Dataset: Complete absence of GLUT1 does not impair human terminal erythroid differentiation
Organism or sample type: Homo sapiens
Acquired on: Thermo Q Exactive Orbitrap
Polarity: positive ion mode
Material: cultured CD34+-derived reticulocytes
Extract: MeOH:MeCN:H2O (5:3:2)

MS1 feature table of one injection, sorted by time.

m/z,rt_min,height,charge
520.435,2.43,3.7e4,1
552.305,2.43,1.3e4,-
350.326,2.43,1.3e4,-
602.428,2.43,1.1e4,2
624.943,2.43,8.0e3,-
283.224,2.44,9.7e4,-
261.242,2.44,6.7e4,-
530.323,2.44,3.6e4,1
611.184,2.44,3.1e4,-
228.232,2.44,2.1e4,-
217.158,2.44,1.1e4,-
339.345,2.44,7.1e3,-
545.310,2.45,1.1e5,1
267.122,2.45,9.4e4,-
323.185,2.45,6.2e4,-
489.248,2.45,3.5e4,-
747.404,2.45,2.9e4,-
259.205,2.45,2.9e4,-
580.415,2.45,1.8e4,2
575.514,2.45,1.7e4,-
630.172,2.45,1.4e4,-
536.165,2.45,9.0e3,-
695.391,2.46,2.1e5,1
657.435,2.46,9.7e4,-
702.493,2.46,8.5e4,1
601.372,2.46,7.0e4,-
558.318,2.46,2.3e4,-
655.419,2.46,2.2e4,-
309.203,2.46,2.0e4,-
179.093,2.47,1.1e5,-
85.077,2.47,7.8e4,-
251.046,2.47,6.4e4,-
122.071,2.47,5.2e4,-
111.092,2.47,5.0e4,-
677.401,2.47,2.5e4,-
558.402,2.47,2.4e4,2
259.169,2.47,2.1e4,-
138.066,2.47,1.7e4,-
153.113,2.47,1.6e4,-
354.318,2.47,1.0e4,-
600.467,2.48,6.4e4,1
514.376,2.48,4.7e4,2
466.292,2.48,4.2e4,1
163.098,2.48,3.8e4,-
536.389,2.48,3.7e4,2
557.503,2.48,2.9e4,1
516.854,2.48,1.5e4,-
340.393,2.48,1.3e4,-
488.274,2.48,1.2e4,-
538.867,2.48,1.1e4,-
556.441,2.48,1.1e5,1
492.363,2.48,4.5e4,2
494.840,2.48,1.5e4,-
561.396,2.48,1.4e4,-
839.633,2.48,6.7e3,-
512.415,2.49,1.9e5,1
420.214,2.49,6.3e4,-
517.371,2.49,2.4e4,-
688.519,2.49,2.3e4,-
601.352,2.50,9.9e4,-
473.344,2.50,6.3e4,1
470.350,2.50,5.5e4,2
411.093,2.50,7.8e3,-
561.360,2.51,1.0e5,-
195.122,2.51,6.0e4,-
644.493,2.51,4.3e4,1
448.337,2.51,4.2e4,2
480.308,2.51,2.7e4,1
415.320,2.51,2.6e4,-
239.149,2.51,1.6e4,-
472.828,2.51,1.6e4,2
496.420,2.51,1.4e4,-
730.594,2.51,8.2e3,-
429.318,2.52,1.9e5,1
385.292,2.52,1.2e5,1
363.310,2.52,1.2e5,1
408.368,2.52,3.1e4,-
407.336,2.52,2.3e4,-
452.394,2.52,1.9e4,-
450.814,2.52,1.9e4,2
399.358,2.52,1.9e4,-
783.066,2.52,1.6e4,-
137.082,2.52,1.3e4,-
812.544,2.52,1.2e4,-
428.801,2.52,1.2e4,-
566.321,2.52,1.1e4,-
344.058,2.52,1.0e4,-
229.136,2.52,6.1e3,-
341.266,2.53,1.2e5,1
336.310,2.53,1.1e5,1
151.096,2.53,9.2e4,-
544.339,2.53,3.1e4,1
364.341,2.53,2.7e4,-
107.071,2.53,2.0e4,-
790.584,2.53,1.9e4,-
706.591,2.53,6.4e3,-
349.282,2.54,2.7e5,1
372.358,2.54,3.5e4,-
508.303,2.54,1.7e4,-
810.655,2.54,6.4e3,-
336.325,2.55,3.9e4,-
376.318,2.55,1.8e4,-
147.977,2.55,6.3e3,-
81.045,2.55,2.8e5,-
99.056,2.55,1.7e5,-
100.064,2.55,1.6e5,-
72.069,2.55,9.9e4,-
702.535,2.55,4.1e4,-
747.568,2.55,1.6e4,-
224.128,2.55,1.4e4,-
199.094,2.55,5.9e3,-
916.522,2.55,5.5e3,-
311.126,2.56,5.1e4,1
379.113,2.56,8.9e3,-
842.521,2.56,7.8e3,-
75.101,2.56,6.2e3,-
241.141,2.56,5.5e3,-
319.284,2.57,1.0e5,1
454.292,2.57,5.6e4,1
552.328,2.57,2.5e4,1
773.586,2.57,1.0e4,-
562.326,2.57,9.1e3,-
824.549,2.57,8.9e3,-
185.076,2.57,7.8e3,-
111.521,2.57,6.7e3,-
546.352,2.58,1.3e5,1
275.258,2.58,8.2e4,-
746.565,2.58,3.3e4,-
352.320,2.58,3.2e4,-
798.539,2.58,2.8e4,-
374.302,2.58,2.2e4,-
476.274,2.58,1.8e4,-
703.540,2.58,1.6e4,-
769.555,2.58,1.4e4,-
839.512,2.58,1.4e4,-
614.339,2.58,1.2e4,-
793.591,2.58,1.2e4,-
798.629,2.58,1.1e4,-
320.315,2.58,9.7e3,-
841.528,2.58,8.7e3,-
604.311,2.58,6.9e3,-
784.076,2.58,6.9e3,-
837.681,2.58,6.8e3,-
821.620,2.58,6.7e3,-
727.566,2.58,6.0e3,-
813.547,2.58,5.9e3,-
341.316,2.59,1.8e5,1
297.240,2.59,1.1e5,1
363.298,2.59,8.9e4,-
110.522,2.59,2.3e4,-
261.088,2.59,2.2e4,-
834.652,2.59,1.3e4,-
835.663,2.59,1.2e4,-
882.488,2.59,7.7e3,-
108.081,2.59,7.2e3,-
807.066,2.59,7.2e3,-
200.201,2.59,6.1e3,-
148.097,2.59,5.5e3,-
73.066,2.60,7.4e4,-
578.344,2.60,1.2e4,-
816.644,2.60,8.9e3,-
436.341,2.60,8.1e3,-
749.622,2.60,6.9e3,-
186.981,2.60,5.5e3,-
658.509,2.61,6.2e4,1
300.289,2.61,4.4e4,-
282.136,2.61,3.1e4,2
563.264,2.61,1.5e4,-
733.611,2.61,1.1e4,-
119.090,2.61,1.1e4,-
875.556,2.61,7.5e3,-
148.935,2.61,5.5e3,-
110.522,2.61,1.7e4,-
781.051,2.61,1.2e4,-
614.483,2.62,8.8e4,1
570.457,2.63,1.1e5,1
480.308,2.63,3.4e4,-
390.312,2.63,2.5e4,-
575.412,2.63,1.6e4,-
412.295,2.63,1.3e4,-
619.438,2.63,1.0e4,-
771.068,2.63,9.6e3,-
815.697,2.63,6.5e3,-
157.083,2.63,4.7e3,-
379.331,2.64,8.8e3,-
326.305,2.65,3.5e4,-
760.199,2.65,2.4e4,1
502.291,2.65,1.2e4,-
526.430,2.66,2.2e5,1
122.071,2.66,5.1e4,-
111.092,2.66,4.8e4,-
531.386,2.66,2.7e4,-
239.148,2.66,1.6e4,-
222.112,2.66,1.5e4,-
838.629,2.66,1.3e4,-
161.082,2.66,1.1e4,-
125.107,2.66,8.6e3,-
108.056,2.66,8.0e3,-
134.071,2.66,7.5e3,-
443.333,2.67,2.2e5,1
399.307,2.67,1.8e5,1
377.325,2.67,1.5e5,1
179.092,2.67,8.3e4,-
487.360,2.67,7.1e4,1
195.122,2.67,7.1e4,-
163.098,2.67,4.4e4,-
422.383,2.67,3.6e4,-
520.339,2.67,2.8e4,1
382.271,2.67,2.7e4,-
421.351,2.67,2.6e4,-
355.152,2.67,2.6e4,-
178.990,2.67,2.3e4,-
544.339,2.67,1.9e4,1
137.082,2.67,1.8e4,-
466.410,2.67,1.8e4,-
529.372,2.67,1.0e4,-
135.066,2.67,1.0e4,-
152.082,2.67,1.0e4,-
823.542,2.67,9.9e3,-
566.321,2.67,8.9e3,-
824.645,2.67,7.4e3,-
277.910,2.67,6.7e3,-
117.102,2.67,6.3e3,-
111.056,2.67,6.1e3,-
85.040,2.67,2.8e5,-
81.045,2.67,2.4e5,-
99.056,2.67,1.6e5,-
151.096,2.67,1.6e5,-
100.064,2.67,1.5e5,-
140.082,2.67,1.2e5,1
72.069,2.67,8.6e4,-
378.357,2.67,4.2e4,-
98.072,2.67,3.8e4,-
110.522,2.67,2.7e4,-
312.258,2.67,1.7e4,-
96.056,2.67,1.6e4,-
138.066,2.67,1.5e4,-
334.331,2.67,1.2e4,-
135.079,2.67,1.2e4,-
794.059,2.67,9.7e3,-
542.320,2.67,8.1e3,-
415.281,2.67,6.3e3,-
123.079,2.68,3.8e4,-
82.053,2.68,2.7e4,-
68.050,2.68,1.7e4,-
124.051,2.68,1.4e4,-
89.060,2.68,9.0e3,-
75.101,2.68,6.4e3,-
575.104,2.69,2.0e5,1
355.069,2.69,1.8e5,1
519.138,2.69,1.2e5,1
297.082,2.69,8.6e4,-
248.058,2.69,5.2e4,-
281.051,2.69,4.7e4,-
445.119,2.69,4.4e4,1
224.063,2.69,4.4e4,-
225.060,2.69,3.3e4,-
107.071,2.69,3.1e4,-
315.092,2.69,3.1e4,-
149.045,2.69,2.7e4,-
190.071,2.69,2.1e4,-
298.081,2.69,1.7e4,-
207.032,2.69,1.6e4,-
308.025,2.69,1.6e4,-
408.331,2.69,1.6e4,-
97.515,2.69,1.2e4,-
130.086,2.69,9.3e3,-
111.522,2.69,8.3e3,-
810.656,2.69,7.2e3,-
350.326,2.70,2.4e5,1
355.281,2.70,2.2e5,1
794.603,2.70,1.7e5,-
333.299,2.70,1.2e5,1
223.988,2.70,1.1e5,-
311.255,2.70,8.4e4,-
532.339,2.70,5.6e4,1
182.962,2.70,3.8e4,-
560.334,2.70,3.1e4,-
706.537,2.70,2.7e4,1
733.556,2.70,2.6e4,-
836.614,2.70,1.9e4,1
771.606,2.70,1.6e4,-
798.595,2.70,1.5e4,-
749.622,2.70,1.4e4,-
790.621,2.70,1.3e4,-
775.602,2.70,1.3e4,-
814.625,2.70,1.2e4,-
406.747,2.70,1.2e4,-
745.591,2.70,1.2e4,-
793.555,2.70,1.2e4,-
775.638,2.70,1.1e4,-
728.518,2.70,1.1e4,-
814.684,2.70,9.1e3,-
751.571,2.70,9.0e3,-
137.964,2.70,9.0e3,-
221.994,2.70,8.0e3,-
315.167,2.70,7.6e3,-
906.493,2.70,7.6e3,-
875.555,2.70,7.6e3,-
85.077,2.71,1.7e5,-
427.389,2.71,8.5e4,1
87.092,2.71,6.1e4,-
126.103,2.71,5.2e4,-
449.371,2.71,3.6e4,1
128.118,2.71,2.8e4,-
110.522,2.71,2.7e4,-
730.488,2.71,2.4e4,-
364.305,2.71,2.2e4,-
153.113,2.71,2.2e4,-
99.513,2.71,1.9e4,-
717.589,2.71,1.3e4,-
155.129,2.71,1.1e4,-
766.534,2.71,7.2e3,-
184.144,2.71,6.8e3,-
148.097,2.71,6.2e3,-
231.143,2.71,5.9e3,-
807.066,2.71,5.7e3,-
289.273,2.71,2.3e4,-
438.297,2.71,2.3e4,-
735.443,2.71,2.3e4,-
200.972,2.71,1.2e4,-
224.988,2.71,1.1e4,-
551.354,2.71,1.1e4,-
100.510,2.71,8.2e3,-
327.300,2.71,7.6e3,-
304.299,2.71,6.7e3,-
354.336,2.72,9.8e3,-
111.522,2.73,8.0e3,-
275.258,2.74,7.8e3,-
144.102,2.74,7.8e3,-
229.136,2.74,5.8e3,-
377.196,2.75,2.1e4,-
399.178,2.75,1.4e4,-
431.351,2.75,1.2e4,-
115.574,2.75,7.8e3,-
241.203,2.75,7.6e3,-
453.333,2.75,7.5e3,-
292.284,2.75,7.5e3,-
515.357,2.75,6.1e3,-
795.607,2.76,7.7e4,-
732.553,2.76,5.0e4,-
780.586,2.76,2.7e4,-
575.478,2.76,2.4e4,1
393.347,2.76,1.9e4,-
433.340,2.76,1.4e4,-
597.459,2.76,8.0e3,-
820.578,2.76,6.5e3,-
824.645,2.76,5.9e3,-
128.107,2.76,4.9e3,-
256.263,2.77,1.4e5,1
464.313,2.77,2.6e4,1
796.074,2.77,9.1e3,-
486.294,2.77,7.6e3,-
110.522,2.78,3.0e4,-
336.310,2.78,1.4e4,-
319.284,2.78,1.0e4,-
85.040,2.78,2.0e5,-
81.045,2.78,1.5e5,-
123.079,2.78,3.0e4,-
461.323,2.78,1.8e4,-
456.367,2.78,1.2e4,-
416.267,2.78,1.2e4,-
137.082,2.78,1.2e4,-
439.341,2.78,1.2e4,-
138.066,2.78,8.6e3,-
407.352,2.78,8.6e3,-
98.919,2.78,4.7e3,-
421.222,2.79,2.4e4,-
628.498,2.79,2.1e4,1
720.551,2.79,8.6e3,-
880.473,2.79,6.9e3,-
147.977,2.79,6.3e3,-
225.196,2.79,5.2e3,-
282.279,2.80,6.9e4,-
443.204,2.80,1.3e4,-
369.428,2.80,8.5e3,-
363.310,2.80,7.1e3,-
740.521,2.80,5.8e3,-
172.152,2.80,5.5e3,-
129.102,2.80,5.4e3,-
87.005,2.80,5.2e3,-
130.522,2.80,4.7e3,-
584.472,2.81,3.9e4,1
228.232,2.81,2.1e4,-
487.230,2.82,1.2e4,-
196.017,2.82,7.4e3,-
283.069,2.82,6.1e3,-
748.580,2.82,5.7e3,-
111.021,2.83,9.4e4,-
540.446,2.83,6.4e4,1
112.018,2.83,3.7e4,-
110.522,2.83,3.2e4,-
465.249,2.83,1.9e4,-
460.293,2.83,1.7e4,-
504.320,2.83,1.4e4,-
561.396,2.83,8.9e3,-
130.533,2.83,8.9e3,-
680.424,2.83,8.2e3,-
474.348,2.83,6.7e3,-
496.420,2.84,9.3e4,1
